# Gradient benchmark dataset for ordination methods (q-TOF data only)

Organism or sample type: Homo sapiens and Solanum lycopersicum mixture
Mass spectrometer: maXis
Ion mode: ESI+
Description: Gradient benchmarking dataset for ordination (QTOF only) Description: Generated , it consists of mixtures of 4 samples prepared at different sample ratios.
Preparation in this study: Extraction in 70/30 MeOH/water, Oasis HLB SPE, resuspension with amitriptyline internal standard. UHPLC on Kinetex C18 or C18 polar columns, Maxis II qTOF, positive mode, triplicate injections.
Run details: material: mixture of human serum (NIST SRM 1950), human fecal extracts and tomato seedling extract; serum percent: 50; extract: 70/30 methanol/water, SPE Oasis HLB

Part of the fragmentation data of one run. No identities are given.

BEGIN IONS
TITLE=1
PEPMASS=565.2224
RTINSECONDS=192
265.0853 999
291.0639 440
247.0744 283
263.0694 157
266.0891 132
171.0426 118
237.0926 114
292.0654 99
402.1652 98
121.0613 82
219.0768 81
223.0744 48
264.0678 37
238.0938 35
164.0671 35
147.0429 34
248.0771 33
267.0919 27
428.1469 22
403.1681 22
119.0477 20
235.0835 20
138.0907 19
97.0274 18
209.0961 17
229.0754 17
242.1147 16
121.0220 16
END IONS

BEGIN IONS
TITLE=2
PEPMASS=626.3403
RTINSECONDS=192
623.0290 999
624.0312 352
541.0037 128
414.2988 91
478.9897 55
542.0109 54
622.0289 51
559.0170 41
540.0053 35
476.9949 33
393.9666 31
477.9868 30
479.9915 28
415.3046 24
339.2668 24
395.9726 23
415.9776 23
457.9871 23
394.9703 22
416.9660 21
456.9809 20
475.9901 18
289.9394 18
413.9668 17
332.9550 16
351.9614 16
340.2733 15
333.9522 15
END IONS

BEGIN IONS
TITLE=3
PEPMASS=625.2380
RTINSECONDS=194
622.0288 999
623.0324 340
540.0061 151
325.1067 147
351.0857 78
477.9888 63
558.0155 51
307.0972 45
541.0103 40
393.9686 38
475.9951 37
455.9866 32
326.1102 27
293.0805 27
415.9724 26
413.9779 26
462.1906 20
352.0886 19
331.9532 19
351.9608 18
478.9884 16
559.0215 14
265.0847 14
269.9369 12
201.0526 12
457.9822 11
289.9427 10
308.0983 10
END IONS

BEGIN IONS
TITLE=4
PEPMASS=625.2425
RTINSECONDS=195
622.0289 999
623.0323 332
325.1064 193
540.0068 152
351.0862 99
307.0969 75
477.9916 74
558.0161 54
293.0811 49
393.9706 48
475.9954 45
541.0096 43
326.1099 41
455.9878 36
413.9773 31
462.1916 25
331.9531 25
415.9713 24
201.0547 24
265.0865 23
352.0887 22
351.9599 21
289.9426 18
559.0200 16
323.0904 15
478.9880 14
308.0984 14
121.0625 13
END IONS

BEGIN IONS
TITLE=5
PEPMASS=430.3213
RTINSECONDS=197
287.2015 999
412.3179 909
413.3249 264
288.1963 243
161.1305 224
147.1136 173
274.2249 146
145.1032 141
255.2089 126
126.1252 120
133.0997 102
273.2144 90
382.3140 90
173.1328 85
271.2050 85
199.1472 80
213.1601 78
107.0819 76
149.0983 76
189.1255 71
159.1107 69
100.1124 68
193.1223 68
223.1454 68
155.0849 67
165.0839 64
187.1465 60
114.0919 59
END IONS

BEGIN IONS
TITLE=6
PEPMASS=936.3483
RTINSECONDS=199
799.2882 999
771.2967 495
800.2932 256
634.2109 239
675.2318 178
772.2888 144
121.0644 134
512.1698 130
538.1606 125
635.2169 112
375.0926 106
801.2994 88
497.1272 83
608.2407 83
609.2359 79
799.2147 78
471.1567 77
136.0758 75
321.1084 73
349.1075 71
539.1553 67
323.0872 66
484.1703 63
376.0954 55
801.2053 55
636.2149 55
321.1444 54
638.6252 53
END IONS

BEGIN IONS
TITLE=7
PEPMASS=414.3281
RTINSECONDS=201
253.1958 999
396.3273 833
271.2047 721
157.1013 390
397.3288 250
147.1154 216
159.1163 212
412.3235 204
254.1981 186
272.2087 142
175.1127 125
126.1261 105
133.1010 101
145.0989 96
211.1470 91
225.1623 82
151.1128 76
114.0885 76
394.3082 70
109.0970 65
161.1307 65
171.1166 62
121.0986 60
197.1320 58
395.3102 53
124.1111 52
183.1187 49
177.1248 47
END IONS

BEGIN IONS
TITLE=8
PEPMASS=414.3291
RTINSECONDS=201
253.1951 999
396.3245 944
271.2043 548
157.1000 287
159.1161 260
397.3286 216
147.1164 213
175.1108 210
254.1974 185
133.1001 153
121.0988 151
272.2088 136
145.0999 135
126.1270 123
109.0993 94
107.0840 93
171.1176 85
225.1635 83
197.1317 82
114.0913 77
124.1102 74
173.1327 71
143.0840 59
211.1470 58
151.1082 48
163.1099 45
131.0852 42
185.1322 40
END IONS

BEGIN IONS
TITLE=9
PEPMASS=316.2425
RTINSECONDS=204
85.0267 999
144.1008 290
257.1774 158
162.1122 74
215.1024 47
149.0582 46
173.1488 39
86.0310 38
135.1171 37
258.1779 36
245.1122 34
162.9638 33
221.0941 33
END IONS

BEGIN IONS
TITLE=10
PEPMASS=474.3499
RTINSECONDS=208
273.2216 999
414.3364 730
255.2101 322
161.1311 266
385.3076 233
415.3397 228
149.0943 178
474.3570 172
274.2253 148
396.3260 135
163.1101 109
456.3494 79
397.3202 57
121.0991 55
416.3418 54
173.1318 49
135.1152 47
256.2147 46
386.3143 46
147.1144 45
162.1301 45
250.1769 44
131.0854 41
145.1032 38
109.0652 31
357.2816 29
105.0688 26
166.1223 25
END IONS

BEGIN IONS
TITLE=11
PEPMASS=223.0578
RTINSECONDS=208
209.0130 999
191.0009 495
207.0314 330
210.0129 228
169.0300 205
208.0374 158
196.9769 116
135.0387 111
171.0131 110
132.9569 109
192.0004 105
211.0043 102
217.0683 95
151.0246 87
149.0418 84
END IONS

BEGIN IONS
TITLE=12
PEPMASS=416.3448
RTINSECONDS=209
273.2211 999
398.3415 823
161.1312 795
255.2104 623
399.3434 256
274.2245 166
256.2144 142
162.1344 136
147.1157 132
126.1260 83
159.1159 82
173.1307 72
114.0891 67
163.1102 61
133.0995 59
124.1105 48
145.1008 47
135.1164 41
121.0984 40
107.0844 39
213.1643 39
199.1471 39
414.3377 37
119.0843 37
215.1777 37
400.3456 31
151.1113 30
149.1314 29
END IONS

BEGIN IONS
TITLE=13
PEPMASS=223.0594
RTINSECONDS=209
209.0101 999
207.0312 937
190.9999 688
211.0103 268
191.9983 262
169.0364 240
208.0302 234
210.0099 189
196.9723 115
151.0245 95
171.0145 91
152.9973 88
192.9994 78
216.9982 76
166.9847 72
107.0888 63
170.0346 60
167.0638 58
190.9755 58
176.9888 57
108.9920 54
END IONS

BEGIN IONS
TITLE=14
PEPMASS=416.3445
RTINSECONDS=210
161.1317 999
273.2211 893
398.3412 809
255.2108 664
399.3439 252
274.2239 169
147.1160 163
159.1159 130
256.2139 125
162.1353 120
126.1260 100
114.0897 83
173.1316 73
145.1004 72
124.1110 70
107.0845 52
163.1106 50
135.1153 49
133.0988 48
199.1470 42
121.1002 40
215.1796 39
400.3453 36
149.1317 35
151.1107 34
213.1624 30
105.0677 29
119.0845 25
END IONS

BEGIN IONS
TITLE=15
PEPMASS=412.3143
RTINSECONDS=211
394.3122 999
269.1880 981
149.1331 535
395.3153 393
161.1316 360
273.2198 338
126.1257 303
255.2091 272
270.1921 241
124.1118 210
398.3413 195
114.0902 164
107.0849 155
93.0701 147
147.1150 141
161.0938 128
107.0490 117
396.3200 108
135.1150 94
173.0933 86
123.1206 83
187.1131 80
175.1149 79
133.0633 77
121.1020 75
394.2498 75
153.0509 66
271.2010 66
END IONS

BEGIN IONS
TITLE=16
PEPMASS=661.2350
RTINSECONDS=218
619.2398 999
620.2420 400
559.2132 175
621.2424 169
587.2175 109
560.2222 94
561.2204 64
622.2516 49
602.0380 33
588.2123 30
621.1725 25
339.2167 24
556.2051 24
562.2119 24
121.1005 22
102.0609 20
659.3114 19
355.1918 19
277.1725 17
472.1703 16
189.0414 16
243.0558 16
367.0501 16
175.0260 16
135.0433 15
END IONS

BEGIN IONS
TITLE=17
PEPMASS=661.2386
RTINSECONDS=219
619.2379 999
620.2412 454
559.2187 262
621.2385 193
587.2208 113
619.1561 72
560.2240 66
561.2194 57
622.2343 50
602.0222 37
588.1468 34
531.2321 34
621.1416 31
589.2086 30
285.1067 29
355.1936 28
339.2194 25
167.0820 25
559.1409 25
121.0608 24
472.1771 24
190.0498 22
310.9952 22
476.2022 22
357.2360 22
590.2180 22
283.1509 22
337.2024 22
END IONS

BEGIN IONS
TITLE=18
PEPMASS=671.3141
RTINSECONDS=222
509.2712 999
602.0179 272
397.2372 185
622.0342 154
553.2907 151
208.0468 135
510.2599 134
401.2158 132
269.1336 128
365.0705 125
267.1806 117
249.0916 115
249.1324 115
END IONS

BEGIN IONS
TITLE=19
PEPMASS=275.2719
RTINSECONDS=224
256.2625 999
106.0846 452
257.2658 214
230.2485 194
102.0870 91
88.0707 76
228.2358 58
212.2339 54
203.9413 40
137.0549 35
79.0521 32
113.0613 27
END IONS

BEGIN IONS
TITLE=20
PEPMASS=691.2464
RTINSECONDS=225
540.0046 999
602.0162 976
471.1098 748
661.2567 536
529.1570 479
673.2595 416
648.9880 377
530.1484 358
519.9941 348
660.2554 332
569.9213 317
617.2294 309
582.0113 290
674.2703 238
367.1729 235
602.0641 235
428.0875 233
622.0215 233
373.9706 228
632.2240 225
573.1945 222
640.9816 222
531.1790 217
630.4727 217
634.2370 217
676.2164 217
145.1002 215
274.9780 215
END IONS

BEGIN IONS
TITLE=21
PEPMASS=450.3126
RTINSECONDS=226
414.2985 999
339.2673 898
201.1634 817
321.2570 692
215.1785 450
161.1328 332
158.0806 322
175.1471 313
415.3025 295
177.1275 276
147.1160 263
340.2693 260
189.1632 259
149.1313 259
213.1617 205
211.1474 204
135.1155 204
121.0985 190
229.1963 175
163.1481 173
238.1416 170
163.1108 165
187.1466 164
254.2031 162
199.1472 154
257.1896 151
159.1143 148
229.1602 148
END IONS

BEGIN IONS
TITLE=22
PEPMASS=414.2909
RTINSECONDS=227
396.3241 999
201.1637 993
161.1313 892
271.2050 886
339.2687 651
199.1491 632
147.1171 493
145.0995 472
175.1487 444
215.1790 427
177.1278 371
119.0830 361
175.1156 352
184.0991 348
133.1013 340
91.0558 325
187.1453 284
160.1177 271
211.1513 271
159.1124 269
151.1190 265
255.2119 258
397.3293 258
321.2491 246
121.0987 235
149.1302 235
162.1337 207
163.1127 207
END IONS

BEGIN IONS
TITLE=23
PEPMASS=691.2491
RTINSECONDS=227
691.2557 999
660.2398 146
602.0249 145
673.2592 90
661.2458 88
539.9967 88
582.0130 87
689.3771 85
659.2383 76
603.0300 68
601.2263 64
530.1807 62
633.2621 61
632.2366 60
622.0264 60
514.1909 58
650.9654 54
647.2208 52
515.1743 51
519.9953 49
478.0041 48
113.0574 47
471.1322 47
674.2479 47
181.0980 46
568.1932 46
END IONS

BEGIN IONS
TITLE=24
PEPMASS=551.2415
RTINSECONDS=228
233.1886 999
215.1784 764
325.2379 336
135.1184 240
205.1944 223
326.2418 191
216.1826 189
173.1334 183
149.1326 163
159.1182 160
121.0994 141
133.1005 141
234.1917 140
145.1006 107
95.0842 103
191.0002 102
147.1158 95
187.1445 93
251.1995 87
209.0170 74
245.1841 65
119.0818 62
109.0986 58
307.2163 57
485.2750 54
137.0922 53
291.1900 48
323.1462 47
END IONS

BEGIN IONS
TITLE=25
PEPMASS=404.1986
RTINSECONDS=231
105.0679 999
121.0638 497
339.2203 141
337.2110 114
93.0689 100
117.9601 92
119.0497 80
111.0425 66
135.9677 58
309.9563 56
247.9359 55
174.1267 55
202.1035 48
340.2263 47
END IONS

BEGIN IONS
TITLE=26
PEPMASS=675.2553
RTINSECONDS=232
633.2546 999
634.2576 633
635.2570 281
573.2319 208
574.2392 104
601.2397 102
575.2349 91
672.3251 85
633.1561 66
602.0311 61
658.2576 58
636.2567 56
634.1957 48
409.1597 48
603.2333 45
602.2469 42
576.2534 35
211.0922 29
472.1803 27
473.1808 26
556.1809 26
102.0811 26
643.2407 25
END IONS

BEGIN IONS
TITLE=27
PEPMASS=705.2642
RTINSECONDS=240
602.0253 999
644.0107 882
615.2308 738
675.2429 611
688.2698 611
691.2516 555
674.2686 500
208.1031 472
134.0622 466
201.1185 450
547.3431 438
159.0901 433
702.3137 428
END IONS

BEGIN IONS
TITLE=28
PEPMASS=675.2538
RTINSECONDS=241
644.2471 999
657.2576 608
643.2395 514
645.2499 487
658.2578 279
646.2514 262
659.2548 150
557.2034 106
497.1796 105
616.2120 95
647.2588 83
556.1960 78
498.1848 74
617.2204 49
630.2279 42
515.1884 41
558.1978 40
660.2531 37
657.1842 32
559.2095 31
512.2018 29
586.2455 25
571.2163 23
499.1789 22
542.1743 22
511.1977 17
528.1894 16
619.2172 16
END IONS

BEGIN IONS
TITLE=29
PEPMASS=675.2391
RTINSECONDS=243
644.2443 999
643.2393 663
657.2566 647
645.2469 515
658.2552 337
646.2515 314
659.2617 288
497.1854 168
616.2203 159
557.2034 92
556.1938 89
558.1922 88
673.3376 86
647.2469 66
498.1854 60
602.0141 59
512.2118 53
540.1979 49
645.1890 48
337.2032 46
644.1320 44
646.1591 44
511.2013 42
618.2168 41
297.1372 40
539.1931 39
617.2072 36
657.1511 35
END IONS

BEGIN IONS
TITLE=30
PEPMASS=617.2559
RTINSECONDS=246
283.0182 999
335.2595 415
540.0038 145
336.2629 83
331.9547 82
284.0196 68
265.0060 66
558.0092 62
393.9674 60
203.0544 49
266.0074 49
161.1355 47
477.9900 45
176.9872 43
414.9709 42
107.0867 41
455.9784 40
289.9388 37
357.0504 35
337.2016 34
121.0994 32
336.9370 31
413.9912 30
185.0465 29
301.0276 29
287.9601 29
291.9358 29
339.2180 29
END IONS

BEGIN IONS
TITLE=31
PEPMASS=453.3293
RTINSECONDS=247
201.1636 999
189.1628 695
219.1743 571
145.0999 443
407.3325 430
213.1597 363
107.0839 362
159.1156 336
187.1472 318
215.1778 303
133.1002 241
202.1677 236
119.0826 233
121.0990 232
175.1464 231
203.1800 222
161.1323 214
135.1174 182
173.1339 182
109.1000 176
190.1686 175
214.1630 165
217.1941 153
207.1732 150
177.1636 145
163.1149 142
147.1163 141
199.1487 138
END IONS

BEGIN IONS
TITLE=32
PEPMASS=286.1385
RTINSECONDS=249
201.0544 999
143.0473 281
135.0422 266
115.0523 248
171.0445 195
173.0598 109
202.0560 108
159.0429 64
286.1426 57
151.0998 36
172.0460 31
144.0521 28
136.0464 28
161.0607 16
131.0483 13
150.0907 11
112.0706 10
END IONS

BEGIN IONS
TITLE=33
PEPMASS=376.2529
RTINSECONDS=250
302.1859 999
292.2025 826
209.1278 682
293.1863 531
275.1736 328
218.1283 246
303.1903 201
208.1430 146
219.1106 117
125.0674 81
358.2489 80
210.1291 69
294.1911 64
276.1803 58
274.1937 45
191.1172 42
343.2212 39
211.1170 20
192.1010 19
126.0514 19
260.1504 16
331.2156 16
359.2570 15
335.1645 14
304.1950 14
295.1948 12
END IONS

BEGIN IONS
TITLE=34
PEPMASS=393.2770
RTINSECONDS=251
376.2587 999
302.1863 186
377.2605 182
293.1881 98
292.2006 97
209.1288 82
275.1763 33
378.2628 28
358.2495 27
218.1273 25
303.1855 24
210.1286 14
274.1915 13
219.1111 12
208.1441 12
276.1808 10
END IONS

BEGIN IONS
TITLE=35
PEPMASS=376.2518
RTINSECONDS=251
302.1856 999
292.2013 925
209.1278 740
293.1873 519
275.1754 404
218.1289 291
208.1445 203
303.1889 181
219.1125 124
125.0699 94
126.0540 92
210.1167 91
358.2498 77
294.1894 68
276.1780 62
191.1166 52
274.1921 37
343.2245 35
260.1539 21
304.1919 21
295.1927 17
220.1171 17
359.2552 14
303.1531 13
211.1333 12
END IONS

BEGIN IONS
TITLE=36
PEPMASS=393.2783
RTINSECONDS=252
376.2584 999
302.1856 214
377.2619 209
293.1850 109
209.1308 106
292.2007 97
218.1303 25
208.1444 20
378.2624 20
275.1793 20
358.2403 20
303.1941 17
210.1336 13
191.1142 12
219.1095 12
377.2209 11
END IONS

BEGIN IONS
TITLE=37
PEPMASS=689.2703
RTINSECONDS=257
658.2627 999
671.2736 755
659.2657 659
657.2549 636
672.2763 447
660.2651 353
673.2761 182
557.2023 166
497.1814 131
661.2732 117
558.2134 107
556.2021 99
602.0248 93
498.1797 89
630.2365 82
644.2642 71
539.9957 69
512.2053 65
579.1407 65
643.2430 65
305.1152 58
587.2186 56
658.1584 50
500.1848 49
197.0735 48
585.3033 46
221.0905 45
541.1880 45
END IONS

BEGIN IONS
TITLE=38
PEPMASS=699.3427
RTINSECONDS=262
537.3019 999
358.1648 646
358.6666 362
538.3071 306
277.1394 189
365.1044 145
359.1702 112
156.0342 92
228.0557 81
696.3478 80
347.0961 76
293.0533 70
539.3077 62
696.8448 54
237.0627 50
421.1366 50
END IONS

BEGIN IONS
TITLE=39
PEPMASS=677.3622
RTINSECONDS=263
261.2207 999
335.2569 245
243.2102 237
262.2242 187
353.2680 167
149.1311 130
135.1157 113
173.1318 100
163.1466 89
121.0993 84
159.1159 84
187.1483 79
161.1316 77
95.0846 69
109.0999 61
279.2314 61
123.1148 60
336.2592 58
107.0837 56
147.1149 53
244.2131 51
131.0836 47
354.2704 46
233.2258 45
133.0983 42
201.1628 42
137.1304 41
145.0990 40
END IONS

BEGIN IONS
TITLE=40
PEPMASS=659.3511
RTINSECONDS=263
335.2579 999
261.2221 289
336.2609 229
97.0267 222
127.0364 206
121.1000 110
363.2523 106
95.0830 99
243.2086 97
145.0459 94
109.1001 91
107.0836 90
101.0237 90
183.0623 84
161.1282 80
131.0843 79
262.2236 74
479.3020 70
187.1464 69
149.1312 67
135.1153 67
173.1327 64
93.0677 61
147.1159 61
91.0379 61
175.1488 60
109.0222 59
337.2599 52
END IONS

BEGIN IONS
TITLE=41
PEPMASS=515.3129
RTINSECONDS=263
261.2212 999
243.2115 290
131.0854 255
107.0848 223
133.1016 209
121.1010 209
163.1474 193
173.1328 192
262.2238 189
135.1163 188
147.1149 176
123.1148 176
149.1336 157
109.0995 157
335.2551 146
93.0681 143
159.1152 135
145.0990 128
201.1656 113
105.0696 103
305.1221 99
187.1509 98
95.0855 94
177.1612 84
161.1336 83
205.1596 82
81.0676 77
279.2298 77
END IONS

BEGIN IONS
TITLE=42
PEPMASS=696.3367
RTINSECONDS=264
537.3044 999
261.2190 804
358.1606 605
358.6699 401
277.1386 237
335.2569 209
538.3058 204
311.0658 200
293.0552 183
163.1470 181
421.1284 174
262.2228 163
187.1462 161
353.2701 161
243.2124 160
336.2667 148
321.0443 146
347.0996 143
359.1676 138
156.0351 117
615.3165 109
261.0276 95
228.0574 85
365.1026 84
335.1985 80
359.6699 80
173.1315 76
196.1132 76
END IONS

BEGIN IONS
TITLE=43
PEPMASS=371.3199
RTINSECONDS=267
268.2625 999
269.2629 140
229.9175 73
313.9444 70
247.9328 59
118.9777 56
331.9583 53
243.9410 46
232.9082 44
287.9432 43
355.9628 41
271.9349 38
270.2692 37
163.0541 34
252.9176 33
212.2001 33
248.1196 33
211.1963 32
265.9409 32
END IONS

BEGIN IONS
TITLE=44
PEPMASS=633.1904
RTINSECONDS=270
333.1485 999
372.9880 461
335.2579 266
334.1538 148
198.9683 135
374.9911 124
298.9560 120
371.9822 119
331.1321 110
407.1832 106
336.9678 96
233.0040 82
373.9952 78
410.2029 75
314.9696 74
262.9316 71
336.2590 68
354.9755 67
338.9717 67
270.9557 66
231.0018 59
312.9622 58
335.1527 57
300.9521 55
164.9864 53
319.9625 50
615.1853 50
205.9840 49
END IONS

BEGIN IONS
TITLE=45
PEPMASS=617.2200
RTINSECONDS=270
300.9900 999
282.9813 710
317.1777 576
335.1898 471
540.0120 387
264.9684 372
391.2139 171
477.9813 166
318.1825 142
201.0069 138
375.0221 135
301.9919 127
228.9469 111
219.0142 102
162.9948 98
240.9729 92
558.0091 90
455.9826 88
599.2236 83
242.9857 75
357.0219 75
558.2106 74
336.1839 72
283.0186 69
161.0141 68
476.0000 68
140.9858 68
246.9767 67
END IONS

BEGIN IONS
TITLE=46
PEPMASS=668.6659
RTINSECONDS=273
622.0314 999
358.1681 508
293.0565 485
311.0678 378
277.1428 320
358.6690 278
455.1053 182
321.0539 168
158.9964 162
177.0072 120
167.0227 115
623.0453 102
135.1150 100
196.1123 93
261.0418 87
317.1780 87
116.9835 83
558.0233 74
105.0636 73
203.0268 73
602.0200 72
621.9539 70
624.0479 65
170.9911 65
98.9708 63
217.0501 63
335.1906 63
335.2462 62
END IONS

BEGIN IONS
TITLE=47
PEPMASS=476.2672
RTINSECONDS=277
306.2775 999
335.2586 411
307.2852 224
336.2627 100
109.0974 87
304.2656 82
93.0712 77
243.0478 69
91.0520 63
95.0800 63
121.0999 54
105.0685 47
213.9829 47
461.1577 47
331.2200 46
END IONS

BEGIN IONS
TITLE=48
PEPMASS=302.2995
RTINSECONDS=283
284.2936 999
106.0862 383
107.0874 317
166.9966 312
102.0875 291
113.0552 291
125.0369 210
121.0970 207
END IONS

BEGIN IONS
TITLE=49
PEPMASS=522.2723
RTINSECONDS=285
337.2749 999
338.2777 202
184.0753 108
109.1006 92
350.2706 87
263.2399 56
185.0795 52
81.0692 49
137.1286 49
149.1340 41
135.1180 40
123.1168 36
133.1025 35
351.2795 34
95.0823 33
339.2748 32
176.1528 31
336.9412 29
163.1486 29
137.0986 27
119.0831 27
207.1738 26
359.2534 25
86.0969 25
303.1909 25
172.9883 24
237.9130 23
END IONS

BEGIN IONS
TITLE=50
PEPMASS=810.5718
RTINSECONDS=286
255.2070 999
256.2091 438
793.5681 301
792.5757 299
114.0902 275
255.1664 233
195.1115 193
511.2906 173
93.0419 167
552.5378 163
602.5046 157
161.1316 155
END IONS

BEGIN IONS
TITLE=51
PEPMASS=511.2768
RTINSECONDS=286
184.0728 999
125.0000 122
166.9786 105
86.0944 95
260.1874 95
339.2357 95
104.1039 94
275.0286 77
95.0844 72
104.0646 72
300.9883 68
END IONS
